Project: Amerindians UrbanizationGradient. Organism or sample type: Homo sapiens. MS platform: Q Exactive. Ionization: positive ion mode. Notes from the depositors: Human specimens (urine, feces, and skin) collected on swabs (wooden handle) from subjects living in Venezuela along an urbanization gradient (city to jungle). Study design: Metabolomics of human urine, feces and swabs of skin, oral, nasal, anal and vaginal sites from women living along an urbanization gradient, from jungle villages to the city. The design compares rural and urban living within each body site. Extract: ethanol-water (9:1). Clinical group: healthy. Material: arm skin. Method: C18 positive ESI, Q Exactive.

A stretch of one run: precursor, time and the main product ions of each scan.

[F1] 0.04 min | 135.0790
'84.0320' '11'
'93.0448' '100'
'94.0526' '78'
'135.0792' '64'

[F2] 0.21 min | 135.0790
'84.0320' '10'
'93.0448' '100'
'94.0527' '84'
'135.0792' '65'

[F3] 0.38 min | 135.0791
'84.0320' '11'
'93.0449' '100'
'94.0527' '85'
'135.0793' '65'

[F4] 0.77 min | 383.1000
'57.9249' '4'
'97.0285' '7'
'140.0689' '5'
'157.0497' '18'
'185.0421' '25'
'217.0703' '5'
'221.0424' '8'
'271.1399' '5'
'383.0950' '100'

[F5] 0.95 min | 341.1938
'140.0684' '14'
'181.0837' '84'
'183.0996' '100'
'323.1460' '6'
'341.1965' '8'

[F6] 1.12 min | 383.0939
'81.0699' '4'
'140.0686' '20'
'157.0500' '6'
'181.0836' '43'
'185.0423' '18'
'193.8413' '4'
'221.0429' '9'
'225.1101' '100'
'383.0922' '82'

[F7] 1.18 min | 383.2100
'97.0287' '6'
'140.0684' '14'
'157.0506' '5'
'181.0842' '25'
'225.1101' '100'

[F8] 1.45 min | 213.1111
'88.0758' '20'
'93.0701' '24'
'107.0857' '56'
'109.0649' '26'
'121.1015' '19'
'125.0601' '20'
'125.0962' '18'
'131.0861' '22'
'135.0806' '27'
'149.0962' '42'
'151.0756' '41'
'153.0912' '70'
'167.0706' '26'
'167.1069' '19'
'169.0862' '67'
'177.0913' '40'
'195.1017' '82'
'213.1101' '100'

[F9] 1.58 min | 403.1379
'140.0683' '100'
'141.0715' '9'
'167.0706' '10'
'192.0687' '4'
'232.9301' '5'
'273.8661' '4'
'292.2514' '5'
'403.1360' '68'

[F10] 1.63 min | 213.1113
'93.0700' '24'
'95.0492' '19'
'95.0855' '23'
'107.0492' '34'
'107.0857' '32'
'109.0647' '19'
'125.0963' '19'
'135.0805' '62'
'140.0469' '54'
'149.0962' '32'
'153.0912' '73'
'155.0703' '71'
'163.0391' '46'
'167.0703' '23'
'167.1071' '20'
'177.0910' '22'
'195.1014' '41'
'213.1100' '100'

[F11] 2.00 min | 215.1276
'71.0494' '38'
'81.0701' '59'
'95.0856' '100'
'109.0649' '34'
'109.1012' '31'
'111.0806' '37'
'119.0854' '24'
'123.0805' '34'
'127.1118' '74'
'133.1013' '53'
'137.0961' '47'
'151.1121' '62'
'155.1069' '81'
'160.0388' '41'
'179.0707' '49'
'179.1067' '84'
'197.1173' '64'
'215.1256' '72'

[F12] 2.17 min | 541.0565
'92.0496' '6'
'108.0445' '15'
'156.0115' '100'
'271.0317' '68'
